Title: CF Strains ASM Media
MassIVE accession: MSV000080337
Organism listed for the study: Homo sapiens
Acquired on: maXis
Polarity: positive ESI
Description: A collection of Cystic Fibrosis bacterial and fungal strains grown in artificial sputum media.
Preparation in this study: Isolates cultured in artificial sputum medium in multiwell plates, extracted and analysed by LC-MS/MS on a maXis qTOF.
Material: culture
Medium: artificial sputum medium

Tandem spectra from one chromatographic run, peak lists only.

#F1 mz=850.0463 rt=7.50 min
mz: 135.1188; 136.1350; 146.9815; 184.0748; 185.0764; 199.2098; 204.0874; 309.0074; 332.1087; 414.1955; 414.2521; 465.0000; 476.3331; 499.2887; 520.7684; 526.3356; 547.3644; 567.2040; 592.1081; 635.9448; 661.6143; 663.6299; 728.0512; 736.0865; 769.3355; 791.4751; 795.5684; 807.3580; 807.4370; 807.6856; 807.9970; 808.9922; 810.0067; 812.0584; 847.6223; 850.0358
norm. int.: 17; 14; 13; 100; 16; 11; 12; 13; 10; 13; 13; 16; 12; 15; 13; 17; 13; 10; 10; 12; 11; 12; 10; 10; 12; 12; 15; 14; 15; 13; 79; 15; 15; 10; 11; 17

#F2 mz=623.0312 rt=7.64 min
mz: 125.0010; 150.9847; 155.0096; 159.0949; 193.0824; 194.0947; 211.1849; 217.0516; 221.1355; 227.1948; 289.9428; 393.9766; 413.9850; 415.0251; 415.9868; 416.9753; 457.9769; 475.9983; 477.9834; 496.0513; 515.6820; 540.0019; 540.2257; 558.0339; 559.0526; 561.0189; 564.9761; 583.0205; 583.4622; 601.4606; 619.3911; 620.3610; 620.4526; 621.0296; 621.4656; 623.0256
norm. int.: 14; 16; 22; 15; 15; 15; 15; 15; 17; 14; 14; 26; 21; 16; 24; 15; 22; 16; 20; 17; 15; 100; 20; 26; 18; 18; 19; 16; 15; 23; 16; 15; 18; 14; 17; 35

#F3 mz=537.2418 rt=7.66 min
mz: 109.1002; 124.1203; 129.9858; 136.0539; 161.1197; 163.0075; 164.9344; 176.0890; 184.0814; 187.1461; 189.1857; 199.0230; 205.1907; 227.0871; 235.1707; 249.1824; 277.1533; 279.1988; 292.1533; 307.9671; 309.2102; 321.1296; 322.0466; 322.9855; 323.1217; 362.2924; 368.1292; 369.1425; 378.1567; 395.1982; 398.9374; 401.2037; 443.2448; 446.4232; 490.2453; 535.2339
norm. int.: 14; 9; 10; 10; 10; 9; 16; 13; 17; 9; 12; 100; 11; 10; 15; 15; 11; 10; 10; 9; 10; 41; 8; 10; 12; 10; 27; 8; 9; 14; 15; 11; 11; 9; 18; 11

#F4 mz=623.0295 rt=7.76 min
mz: 85.0310; 125.0550; 125.9898; 126.0076; 133.0885; 136.0701; 168.0017; 184.0802; 200.9841; 226.9073; 247.9288; 264.2680; 274.0875; 274.9174; 281.1753; 282.2849; 287.9588; 290.9234; 291.9291; 293.1530; 299.6759; 309.1543; 355.2292; 394.1793; 414.3291; 415.9757; 437.9754; 461.7865; 475.9919; 477.9908; 540.0142; 540.1059; 541.0280; 620.4404; 621.4623; 623.0337
norm. int.: 24; 20; 34; 21; 23; 19; 20; 24; 20; 18; 20; 22; 20; 20; 18; 22; 25; 22; 29; 22; 21; 18; 21; 20; 24; 20; 19; 19; 36; 58; 42; 22; 19; 27; 20; 100

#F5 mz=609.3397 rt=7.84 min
mz: 86.0938; 120.0920; 133.0817; 147.0538; 157.1180; 158.9672; 168.0069; 184.0753; 196.8601; 202.1440; 215.1290; 231.2125; 239.1257; 241.2174; 244.0940; 256.8116; 264.2713; 277.2062; 282.2697; 283.0483; 306.1559; 309.1054; 321.9967; 349.2749; 352.1488; 385.3223; 412.3529; 440.4542; 467.3772; 536.4534; 543.4604; 560.3886; 572.4237; 574.3181; 607.3350; 609.3399
norm. int.: 6; 6; 5; 8; 7; 6; 8; 8; 6; 6; 8; 6; 7; 9; 6; 6; 9; 5; 5; 6; 6; 5; 6; 5; 6; 5; 5; 6; 22; 6; 6; 6; 7; 5; 5; 100

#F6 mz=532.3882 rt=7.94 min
mz: 98.9956; 121.0656; 135.0011; 164.0091; 172.1391; 184.0769; 193.0275; 197.0444; 228.9813; 256.1591; 262.2557; 277.1469; 281.9326; 297.6905; 305.1135; 315.1601; 321.2269; 325.1077; 329.9210; 340.3501; 346.2059; 349.2640; 358.3609; 363.2885; 391.3102; 401.2836; 443.2373; 470.3611; 478.4052; 479.1968; 485.2819; 489.2838; 511.1021; 524.8778; 532.3880
norm. int.: 18; 25; 23; 12; 17; 17; 12; 11; 18; 10; 11; 19; 15; 10; 13; 14; 13; 14; 12; 13; 8; 18; 13; 13; 15; 13; 8; 10; 19; 12; 13; 13; 10; 10; 100

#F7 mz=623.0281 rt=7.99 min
mz: 97.1041; 133.0863; 142.0757; 143.1130; 182.8582; 184.0725; 186.9722; 196.0077; 196.8630; 228.9753; 231.1612; 242.2962; 245.9361; 247.9290; 248.9773; 262.1237; 264.3070; 287.9488; 293.1022; 359.1741; 373.9552; 393.1502; 405.6637; 413.9734; 415.9612; 457.9673; 477.9955; 483.4046; 484.3977; 540.0099; 542.0112; 558.0162; 590.5521; 619.4373; 621.3672; 623.0327
norm. int.: 31; 40; 31; 43; 37; 32; 41; 29; 36; 31; 46; 31; 32; 26; 41; 33; 49; 28; 28; 29; 29; 28; 30; 27; 32; 27; 54; 59; 29; 72; 30; 53; 29; 28; 34; 100

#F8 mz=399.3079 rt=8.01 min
mz: 107.0503; 118.9186; 121.0721; 125.0011; 133.1046; 134.0972; 141.0894; 144.0801; 145.1055; 162.0522; 166.0699; 177.0109; 205.1254; 213.0118; 213.0611; 240.0457; 246.1263; 273.0355; 274.1403; 279.1691; 279.2322; 327.0855; 331.2292; 372.0663; 399.3087
norm. int.: 9; 9; 6; 11; 6; 6; 9; 11; 6; 8; 7; 7; 9; 7; 11; 10; 5; 5; 7; 6; 8; 5; 8; 7; 100

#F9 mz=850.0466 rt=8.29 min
mz: 87.0464; 104.1105; 138.0551; 156.0013; 184.0733; 186.0764; 201.1675; 204.0933; 256.1115; 264.2748; 264.3071; 311.2368; 339.0751; 366.1375; 397.4186; 415.2849; 455.3466; 457.7250; 479.2230; 497.2794; 520.2687; 570.3382; 644.3294; 657.4744; 661.6271; 663.6102; 663.6511; 670.4691; 768.6088; 785.6261; 795.5301; 801.3716; 808.0010; 808.0848; 809.0051; 850.0499
norm. int.: 8; 7; 7; 8; 100; 12; 7; 6; 6; 7; 8; 6; 7; 6; 6; 7; 6; 6; 6; 9; 6; 7; 6; 6; 6; 7; 7; 7; 7; 5; 6; 9; 26; 8; 13; 6

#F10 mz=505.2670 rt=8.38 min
mz: 79.0545; 101.0751; 107.0915; 112.0832; 124.1112; 124.1315; 125.0967; 136.0536; 137.0575; 138.0530; 156.0484; 162.0649; 174.9962; 176.0654; 219.1390; 241.1403; 245.1416; 260.0007; 279.1160; 279.1492; 294.1377; 304.0865; 305.0023; 306.0795; 321.1236; 359.1327; 421.4078; 429.3202; 457.2784; 490.2779; 501.3833; 502.3866; 503.1564; 503.2908; 503.3853; 505.2615
norm. int.: 13; 12; 13; 11; 29; 15; 16; 100; 12; 39; 13; 12; 13; 9; 11; 9; 13; 7; 12; 6; 7; 17; 12; 12; 12; 9; 12; 9; 7; 7; 8; 9; 13; 6; 10; 7

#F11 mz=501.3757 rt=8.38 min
mz: 81.0732; 121.0634; 122.0672; 123.1236; 124.1132; 136.0536; 140.1488; 143.1011; 154.0880; 154.1275; 162.0674; 164.9345; 174.1400; 182.0554; 184.0752; 218.1279; 223.0435; 232.0082; 234.8966; 245.8644; 246.0421; 247.9540; 318.3298; 320.3333; 325.2689; 344.3295; 345.1673; 371.2501; 414.3941; 429.2996; 441.2140; 457.3677; 485.2993; 486.2851; 494.3356; 501.3796
norm. int.: 11; 10; 9; 13; 14; 35; 10; 9; 12; 11; 11; 9; 6; 5; 5; 7; 9; 7; 5; 5; 9; 7; 7; 5; 6; 9; 9; 7; 8; 7; 11; 8; 7; 7; 11; 100

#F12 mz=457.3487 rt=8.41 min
mz: 97.0982; 101.0991; 121.9508; 129.0854; 136.1096; 144.0829; 165.8829; 168.0842; 188.1537; 196.1552; 213.9761; 242.2776; 263.8450; 305.3217; 306.8102; 322.9106; 326.3094; 351.2132; 361.2679; 378.3153; 383.3466; 383.3738; 384.2735; 392.2874; 393.3354; 398.9018; 408.3746; 440.3041; 440.3352; 454.3839; 454.4136; 457.3492
norm. int.: 9; 8; 6; 6; 9; 10; 8; 8; 6; 8; 5; 7; 4; 10; 6; 10; 5; 6; 8; 5; 7; 5; 7; 4; 7; 8; 9; 7; 9; 6; 4; 100

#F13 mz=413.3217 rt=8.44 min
mz: 104.1153; 124.9989; 143.0773; 147.8577; 184.0752; 213.0698; 213.9412; 217.1016; 226.9254; 254.2537; 261.0306; 264.2714; 279.2156; 299.2736; 301.1472; 312.8106; 313.2186; 315.2588; 340.6691; 354.2859; 356.2679; 371.1620; 374.1820; 374.2743; 374.3820; 409.8422; 413.3245
norm. int.: 14; 7; 9; 5; 11; 11; 12; 8; 9; 12; 6; 17; 14; 7; 11; 7; 11; 10; 9; 15; 10; 9; 11; 10; 9; 6; 100

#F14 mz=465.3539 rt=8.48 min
mz: 109.1023; 121.0634; 123.1165; 148.9449; 155.1409; 167.0113; 174.9146; 174.9883; 184.9473; 296.9089; 298.7683; 307.2595; 309.1194; 309.2733; 310.9605; 311.2930; 312.2940; 328.3188; 331.2762; 331.3015; 346.1725; 353.2322; 354.2334; 368.3488; 369.3556; 381.3720; 383.1092; 390.6866; 409.1945; 415.2969; 446.0161; 449.1913; 450.4307; 462.3464; 465.3514
norm. int.: 16; 13; 18; 9; 12; 17; 11; 13; 14; 12; 8; 11; 9; 11; 10; 100; 8; 12; 9; 12; 14; 7; 10; 57; 11; 11; 8; 11; 6; 8; 8; 10; 8; 14; 58

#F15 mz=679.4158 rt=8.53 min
mz: 50.9091; 90.0558; 136.0654; 179.1674; 184.0743; 184.1182; 184.8580; 185.0755; 194.1196; 221.1917; 259.1709; 264.2615; 264.2873; 267.8898; 303.2237; 327.2721; 337.3382; 349.7802; 376.3188; 381.3368; 394.3265; 425.2682; 428.3112; 438.2498; 464.2886; 469.8605; 496.4233; 497.2607; 520.2513; 529.3039; 536.5175; 619.3466; 653.1381; 660.6017; 677.4061; 679.4131
norm. int.: 9; 15; 17; 14; 100; 12; 8; 13; 9; 9; 13; 11; 11; 17; 11; 8; 15; 10; 12; 8; 13; 11; 15; 9; 9; 12; 12; 10; 8; 9; 12; 8; 10; 10; 30; 71

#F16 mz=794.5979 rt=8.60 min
mz: 57.9612; 87.1057; 104.1052; 122.1045; 123.0420; 125.0002; 146.9985; 184.0742; 185.0752; 186.0812; 195.0071; 197.2285; 320.2585; 351.2542; 353.2820; 369.1618; 406.2965; 437.1918; 495.4003; 496.4052; 535.4412; 605.5630; 605.6253; 606.5530; 607.5543; 616.5849; 617.5190; 635.5273; 636.5186; 679.4443; 735.5279; 735.6179; 736.5235; 737.5467; 790.6276; 794.5991
norm. int.: 4; 4; 6; 4; 4; 7; 4; 100; 8; 6; 4; 5; 5; 4; 5; 4; 4; 6; 13; 5; 5; 9; 4; 13; 6; 4; 5; 5; 4; 4; 11; 4; 7; 4; 6; 7

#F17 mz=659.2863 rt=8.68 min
mz: 96.0881; 133.0358; 155.0121; 184.0770; 192.1776; 213.0988; 236.2297; 242.1166; 259.1327; 264.2669; 274.0842; 286.0124; 288.1545; 311.1568; 337.0136; 349.2675; 366.1392; 383.2803; 391.1547; 393.0963; 452.3945; 456.0761; 470.1107; 498.3121; 526.1944; 528.0199; 575.2665; 581.2355; 582.2561; 583.2478; 588.6067; 605.1766; 654.9635; 657.3210; 657.4025; 659.2817
norm. int.: 10; 8; 8; 6; 8; 7; 7; 6; 8; 6; 5; 5; 8; 8; 7; 7; 7; 8; 6; 12; 7; 6; 6; 8; 7; 7; 6; 9; 8; 6; 8; 7; 10; 5; 9; 100

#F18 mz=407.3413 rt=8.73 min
mz: 77.9133; 81.0570; 82.9434; 86.0985; 98.9856; 107.0894; 125.0046; 149.0274; 155.0765; 182.0863; 183.0893; 184.0740; 185.0743; 195.0903; 207.0286; 223.0968; 262.2528; 263.2576; 264.2661; 265.2662; 279.0926; 279.1523; 293.2143; 293.2994; 294.0284; 297.1486; 323.1320; 323.3106; 337.2106; 351.7944; 361.2942; 387.2404; 389.1203; 405.2151; 405.3432; 407.3424
norm. int.: 5; 7; 7; 8; 6; 7; 7; 6; 9; 10; 4; 40; 4; 10; 6; 6; 11; 5; 14; 6; 7; 7; 5; 7; 5; 6; 4; 8; 6; 5; 6; 4; 8; 7; 5; 100

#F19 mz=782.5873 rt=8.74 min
mz: 81.0714; 104.1051; 107.0852; 125.0033; 146.9837; 155.0146; 164.0064; 165.0927; 184.0740; 185.0814; 193.1626; 194.9987; 195.1791; 247.2470; 261.0497; 264.2770; 265.1963; 279.2453; 337.2720; 361.2726; 362.2835; 363.2838; 387.3109; 389.3063; 393.2938; 420.3210; 428.3320; 446.3299; 567.4503; 579.5442; 599.4999; 621.5651; 641.6121; 683.3096; 723.5003; 725.5217
norm. int.: 4; 4; 3; 5; 11; 5; 3; 4; 100; 6; 5; 4; 3; 4; 4; 4; 4; 3; 5; 6; 4; 6; 4; 11; 4; 5; 4; 4; 4; 4; 4; 4; 4; 3; 7; 3

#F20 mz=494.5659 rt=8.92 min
mz: 110.0991; 133.0633; 147.1261; 150.0897; 180.0652; 184.0751; 191.1813; 209.1505; 214.9774; 245.1168; 251.0434; 268.1209; 270.3159; 283.2675; 284.2769; 305.2070; 311.2922; 312.9827; 339.0638; 340.3314; 349.2600; 352.2718; 358.2740; 363.1745; 363.2237; 371.1387; 395.3404; 405.2511; 419.2353; 447.2257; 490.7970; 491.6870; 492.3396; 492.4146; 492.5557; 494.5623
norm. int.: 4; 8; 9; 9; 6; 11; 6; 7; 10; 12; 10; 6; 9; 13; 7; 7; 10; 10; 14; 8; 7; 7; 4; 6; 8; 11; 11; 7; 6; 8; 5; 7; 9; 8; 6; 100

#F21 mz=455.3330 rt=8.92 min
mz: 105.0727; 111.0418; 122.0363; 124.9988; 137.1388; 140.1440; 157.0706; 173.1340; 175.1460; 181.1070; 184.0724; 196.0632; 254.3138; 256.9772; 263.0189; 265.9575; 302.0688; 310.3122; 327.1607; 341.2121; 349.2340; 371.2307; 379.8904; 385.4080; 401.2116; 435.2133; 449.2205; 455.3335
norm. int.: 12; 9; 11; 12; 5; 8; 10; 12; 9; 5; 5; 7; 6; 9; 6; 10; 7; 11; 5; 4; 9; 9; 12; 7; 7; 8; 7; 100

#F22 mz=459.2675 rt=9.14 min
mz: 95.0911; 141.9998; 147.1145; 158.0062; 161.0768; 180.0306; 195.1791; 212.0206; 215.0444; 217.0253; 229.7518; 233.1813; 234.0563; 251.0446; 253.1053; 257.1334; 263.0442; 288.7858; 291.0768; 291.1205; 292.0838; 292.7890; 314.1619; 317.0541; 333.2690; 346.1834; 347.1401; 348.1428; 349.1575; 353.2272; 375.3131; 403.2060; 403.2701; 404.2103; 456.3859; 457.3589
norm. int.: 11; 10; 10; 11; 10; 9; 8; 9; 10; 10; 10; 9; 9; 11; 14; 9; 9; 12; 100; 10; 29; 9; 9; 10; 9; 12; 74; 9; 11; 10; 8; 44; 10; 20; 9; 10

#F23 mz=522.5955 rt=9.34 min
mz: 85.1044; 88.0749; 113.0068; 117.0918; 121.0633; 123.1412; 145.1222; 149.1318; 175.1513; 184.0739; 185.0716; 193.1268; 197.1224; 228.2448; 242.2899; 249.1605; 270.2768; 270.3124; 279.2022; 284.2603; 314.3100; 326.3021; 327.9631; 331.2110; 362.3871; 365.3560; 382.3367; 413.2778; 443.2195; 461.4150; 479.2667; 479.3575; 480.2545; 507.4189; 520.5645; 522.5942
norm. int.: 13; 9; 10; 9; 10; 12; 9; 9; 11; 12; 10; 9; 13; 9; 8; 8; 13; 18; 13; 11; 10; 8; 9; 8; 8; 9; 8; 14; 9; 10; 9; 8; 8; 8; 8; 100

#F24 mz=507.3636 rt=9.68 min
mz: 97.0706; 110.0719; 125.0743; 132.1065; 143.0914; 173.0659; 174.1529; 195.0985; 222.9779; 230.1556; 239.1531; 244.1745; 251.1189; 256.2616; 256.3019; 257.2575; 265.9736; 270.3190; 294.3180; 296.3061; 305.1234; 311.2968; 327.0239; 372.3343; 388.4107; 398.6910; 401.1675; 409.2383; 433.3820; 434.3592; 457.0016; 504.3559; 504.5522; 505.3415; 505.3946; 507.3686
norm. int.: 32; 21; 27; 32; 33; 32; 28; 26; 21; 25; 20; 28; 25; 50; 25; 35; 20; 23; 20; 25; 27; 28; 31; 27; 20; 32; 24; 19; 20; 20; 20; 31; 20; 47; 24; 100

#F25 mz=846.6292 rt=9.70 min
mz: 109.0981; 115.0743; 131.0417; 145.0862; 151.1508; 161.8573; 181.1230; 183.9402; 184.0130; 184.0744; 185.0748; 185.1067; 185.1337; 203.1088; 204.1271; 231.1579; 241.2574; 267.2655; 284.0021; 300.1302; 323.0497; 360.9428; 362.1825; 597.2755; 601.5045; 661.6164; 663.5831; 742.5668; 787.5670; 788.5709; 789.5968; 805.3738; 807.9966; 829.4786; 844.6056; 844.7136
norm. int.: 8; 10; 10; 7; 7; 8; 9; 7; 8; 100; 33; 7; 7; 9; 8; 8; 7; 10; 7; 7; 9; 8; 10; 8; 7; 12; 10; 7; 12; 17; 7; 8; 29; 7; 8; 7

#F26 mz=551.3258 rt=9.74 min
mz: 95.0136; 105.0707; 123.1191; 142.0780; 147.1117; 151.0434; 158.1087; 163.1113; 167.0267; 169.1089; 183.0759; 192.1473; 197.0721; 205.0513; 209.0700; 241.1032; 264.2791; 267.1194; 279.1490; 298.3045; 302.2036; 337.1705; 384.1759; 393.3510; 395.2931; 397.2914; 417.4424; 419.2436; 420.2821; 446.3603; 475.3576; 528.4448; 531.0114; 536.4626; 549.3621; 551.3243
norm. int.: 4; 4; 5; 5; 6; 8; 4; 5; 4; 5; 5; 4; 5; 6; 4; 5; 5; 4; 5; 5; 4; 4; 4; 4; 5; 4; 4; 5; 4; 4; 4; 5; 5; 5; 4; 100

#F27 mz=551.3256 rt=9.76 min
mz: 117.0918; 117.9580; 123.1191; 177.0875; 195.0875; 221.1326; 223.0670; 225.1650; 237.1628; 247.9319; 251.1253; 257.1620; 264.2701; 268.9091; 281.2952; 282.2762; 285.2464; 286.0190; 291.1688; 309.9761; 335.2241; 391.2485; 411.3927; 412.3851; 436.3793; 443.2829; 445.4031; 492.3881; 495.2372; 495.3066; 507.2799; 507.4680; 531.4007; 535.2982; 549.6177; 551.3245
norm. int.: 4; 4; 4; 4; 4; 4; 5; 4; 5; 4; 5; 4; 5; 5; 5; 5; 4; 6; 4; 4; 4; 5; 4; 4; 4; 7; 4; 4; 4; 4; 4; 4; 4; 5; 4; 100

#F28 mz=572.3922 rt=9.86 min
mz: 109.0711; 135.0010; 136.8759; 162.9111; 186.0654; 193.1626; 202.1202; 203.1230; 209.0929; 217.8871; 220.1338; 248.0571; 248.1264; 249.1384; 283.2590; 284.2870; 288.2523; 303.1234; 348.1353; 348.1649; 361.1959; 399.2391; 400.2429; 401.2544; 458.2605; 461.2675; 497.2697; 512.3717; 512.4110; 526.4496; 529.4870; 558.7802; 569.5925; 570.3850; 570.5733; 572.3890
norm. int.: 15; 12; 12; 11; 18; 14; 12; 11; 14; 13; 14; 13; 55; 14; 13; 12; 13; 12; 12; 14; 13; 16; 23; 18; 14; 15; 12; 12; 13; 14; 12; 13; 16; 12; 16; 100

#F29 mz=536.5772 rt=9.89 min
mz: 102.0928; 109.1064; 132.1088; 145.0215; 159.0699; 177.1272; 197.0720; 216.1214; 252.8387; 254.2535; 261.0753; 281.3018; 281.8289; 282.2777; 283.2800; 284.2794; 296.1112; 299.3088; 300.2990; 325.8066; 336.8164; 343.8191; 345.2335; 346.2647; 348.2576; 365.2381; 377.2950; 389.3359; 405.2950; 406.7931; 458.0775; 496.2994; 497.2891; 533.4325; 533.4647; 536.5742
norm. int.: 13; 13; 12; 18; 12; 11; 14; 12; 13; 12; 12; 28; 16; 65; 18; 14; 13; 16; 15; 15; 17; 12; 14; 11; 15; 12; 12; 12; 12; 13; 14; 15; 12; 13; 13; 100

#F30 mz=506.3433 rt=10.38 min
mz: 101.0690; 120.8315; 123.1213; 144.1348; 184.8876; 185.1283; 207.1343; 215.0705; 242.2804; 256.2625; 261.2648; 281.2684; 284.3035; 310.3015; 323.2032; 337.2414; 392.3460; 400.2463; 415.2276; 415.3207; 451.2617; 457.2717; 458.2816; 459.3232; 460.3422; 464.5112; 466.3210; 466.3982; 471.3352; 492.5246; 493.9461; 503.2821; 503.3378; 504.2814; 504.4482; 506.3426
norm. int.: 38; 37; 34; 45; 31; 38; 39; 52; 47; 57; 50; 30; 30; 32; 51; 30; 37; 38; 30; 34; 32; 35; 32; 35; 31; 33; 30; 45; 36; 44; 37; 100; 36; 61; 32; 40

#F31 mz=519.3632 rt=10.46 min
mz: 53.9822; 184.0724; 213.0059; 223.1710; 247.7505; 251.0458; 254.9007; 256.2608; 270.2767; 270.3228; 284.2917; 293.9600; 299.0260; 303.2447; 307.1042; 309.1229; 340.1335; 354.0463; 362.3454; 390.9223; 392.3306; 407.2377; 410.1559; 436.9984; 459.4142; 461.0052; 463.3062; 467.5541; 470.3133; 474.9850; 479.3401; 488.3386; 516.3474; 517.2590; 517.3372; 519.3673
norm. int.: 25; 26; 28; 27; 33; 31; 27; 31; 100; 30; 72; 33; 32; 32; 56; 25; 26; 36; 28; 25; 27; 49; 25; 33; 30; 25; 29; 33; 28; 30; 28; 29; 59; 38; 39; 68

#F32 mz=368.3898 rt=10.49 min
mz: 95.0872; 99.0053; 105.0727; 123.1190; 154.1593; 167.1421; 172.1659; 199.1199; 200.2012; 213.1160; 221.2182; 228.1455; 238.1275; 248.2323; 248.2543; 256.2605; 259.1036; 284.3136; 296.2924; 311.2932; 314.2991; 324.3311; 325.3331; 326.3592; 338.1783; 350.2077; 351.3022; 368.3881
norm. int.: 10; 16; 13; 11; 13; 8; 13; 9; 9; 7; 10; 7; 10; 7; 8; 12; 12; 5; 11; 12; 9; 15; 11; 10; 11; 9; 8; 100

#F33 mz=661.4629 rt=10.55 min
mz: 99.0450; 155.1070; 156.1079; 173.1183; 195.1012; 196.1049; 240.2489; 281.2919; 314.2711; 326.9055; 363.1744; 383.2491; 386.2318; 395.2930; 405.2256; 406.2349; 419.2394; 420.2543; 428.7310; 451.2577; 455.5369; 467.3704; 468.3734; 489.3602; 490.3535; 497.3717; 542.4505; 551.3340; 607.4036; 612.9126; 628.5076; 642.6848; 658.5060; 658.5496; 659.3483; 661.4633
norm. int.: 4; 6; 4; 4; 5; 10; 5; 6; 4; 4; 4; 6; 4; 4; 10; 7; 8; 9; 6; 4; 4; 9; 9; 19; 7; 4; 5; 4; 4; 4; 4; 4; 4; 5; 11; 100

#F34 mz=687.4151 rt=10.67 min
mz: 96.9297; 123.0441; 124.0849; 195.1013; 227.2398; 256.1653; 293.1734; 351.2316; 365.9261; 397.1289; 397.3666; 407.2905; 427.3575; 459.2653; 483.3391; 516.3369; 572.0479; 590.4792; 593.3616; 599.9456; 611.3831; 628.5624; 629.0411; 645.3812; 647.3495; 647.4457; 648.4121; 661.4247; 667.4247; 667.4658; 673.6943; 685.3167; 685.3787; 685.4322; 685.5197; 687.4138
norm. int.: 9; 12; 12; 11; 17; 10; 13; 15; 11; 10; 13; 8; 10; 8; 16; 9; 15; 8; 8; 7; 11; 12; 7; 8; 8; 11; 10; 12; 8; 7; 15; 7; 8; 28; 15; 100

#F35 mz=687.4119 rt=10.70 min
mz: 103.0430; 114.1274; 115.0743; 161.0793; 170.1262; 184.0750; 184.8877; 243.2840; 251.1757; 287.9991; 317.0399; 359.3169; 365.3293; 367.3381; 431.2371; 432.8816; 434.9063; 445.2227; 459.1758; 466.5572; 498.2453; 505.3297; 515.3707; 539.0898; 549.9718; 555.6832; 570.5131; 591.3730; 604.3550; 627.5161; 649.4349; 651.2141; 654.5867; 684.4634; 685.4274; 687.4182
norm. int.: 10; 8; 10; 6; 8; 6; 6; 8; 6; 8; 7; 7; 8; 6; 7; 7; 6; 9; 7; 11; 5; 7; 7; 8; 6; 7; 8; 6; 8; 6; 5; 8; 6; 7; 10; 100

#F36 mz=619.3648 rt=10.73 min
mz: 72.9437; 167.1088; 172.0372; 181.0802; 216.9286; 229.9868; 252.1248; 269.9434; 274.8481; 275.0392; 275.2701; 284.2601; 295.2737; 347.9720; 354.9443; 399.1318; 404.9029; 455.9803; 476.0207; 477.9881; 490.2818; 539.9984; 541.0020; 554.7370; 557.4910; 558.0070; 559.5195; 567.3206; 573.1703; 573.3598; 576.3585; 585.1776; 617.3921; 617.5323; 617.6163; 619.3630
norm. int.: 19; 15; 12; 18; 14; 14; 13; 12; 12; 17; 15; 12; 14; 13; 15; 17; 14; 19; 20; 15; 14; 27; 14; 12; 17; 16; 34; 18; 24; 28; 13; 16; 16; 12; 14; 100

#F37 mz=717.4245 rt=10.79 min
mz: 97.1061; 131.0326; 184.0739; 252.2641; 253.2723; 264.1391; 264.2695; 266.2830; 275.0760; 282.2722; 309.1197; 427.2841; 482.2479; 497.2795; 498.2831; 506.4879; 508.4988; 514.2455; 518.4946; 519.5037; 521.5203; 536.5023; 537.5038; 663.7333; 669.4054; 670.4109; 671.4099; 687.4120; 699.5555; 701.2549; 702.4043; 703.4002; 703.5255; 704.4073; 715.4958; 717.4255
norm. int.: 11; 12; 51; 11; 11; 13; 64; 20; 16; 13; 17; 11; 14; 15; 11; 22; 14; 21; 31; 13; 12; 14; 19; 11; 92; 68; 27; 36; 15; 13; 100; 33; 11; 38; 12; 34

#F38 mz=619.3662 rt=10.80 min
mz: 134.0213; 159.1054; 162.9823; 193.0828; 235.1344; 264.2718; 296.2074; 307.2806; 325.2763; 326.3060; 327.3125; 373.9631; 382.2579; 453.0125; 455.9832; 459.3810; 477.3886; 481.4232; 503.2771; 511.2821; 515.3065; 516.4370; 540.0061; 559.5143; 561.7405; 567.3247; 569.2992; 573.3549; 573.4901; 587.4119; 601.7493; 602.5151; 615.5712; 616.5867; 617.4329; 619.3642
norm. int.: 15; 19; 16; 16; 20; 17; 14; 15; 14; 14; 17; 18; 15; 24; 17; 15; 25; 17; 20; 17; 15; 14; 17; 52; 14; 19; 15; 25; 14; 14; 14; 15; 20; 15; 14; 100

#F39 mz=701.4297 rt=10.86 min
mz: 115.0786; 121.1049; 125.1367; 157.1179; 166.0954; 189.1092; 200.1171; 226.8774; 264.2718; 281.2720; 282.2750; 313.2747; 339.2868; 355.0752; 357.0486; 364.2512; 365.1167; 383.2803; 431.6832; 447.2769; 449.3470; 450.2323; 517.3855; 520.5091; 527.3851; 551.3264; 561.9425; 568.3503; 616.3575; 645.3665; 659.4326; 681.5182; 681.9594; 688.7766; 698.4667; 701.4282
norm. int.: 2; 2; 2; 3; 2; 2; 3; 2; 11; 2; 2; 3; 5; 2; 2; 4; 3; 2; 2; 2; 3; 2; 2; 3; 2; 2; 2; 2; 2; 3; 2; 3; 2; 2; 3; 100

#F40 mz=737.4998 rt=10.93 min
mz: 98.9876; 117.0530; 123.1191; 125.0006; 131.0372; 164.0064; 184.0733; 184.8093; 185.0758; 186.0782; 188.9069; 196.8656; 219.2301; 253.1422; 346.7791; 353.1565; 407.2824; 478.3221; 496.2667; 549.3195; 575.5095; 599.5026; 608.3983; 623.3878; 624.4078; 658.3710; 668.2517; 679.4500; 679.5786; 689.4410; 698.4720; 716.5226; 733.4929; 734.5597; 734.6903; 735.4495
norm. int.: 11; 11; 9; 9; 12; 8; 100; 10; 12; 12; 9; 8; 10; 10; 8; 8; 9; 9; 9; 8; 8; 10; 9; 14; 9; 9; 11; 12; 8; 10; 10; 11; 8; 9; 10; 29
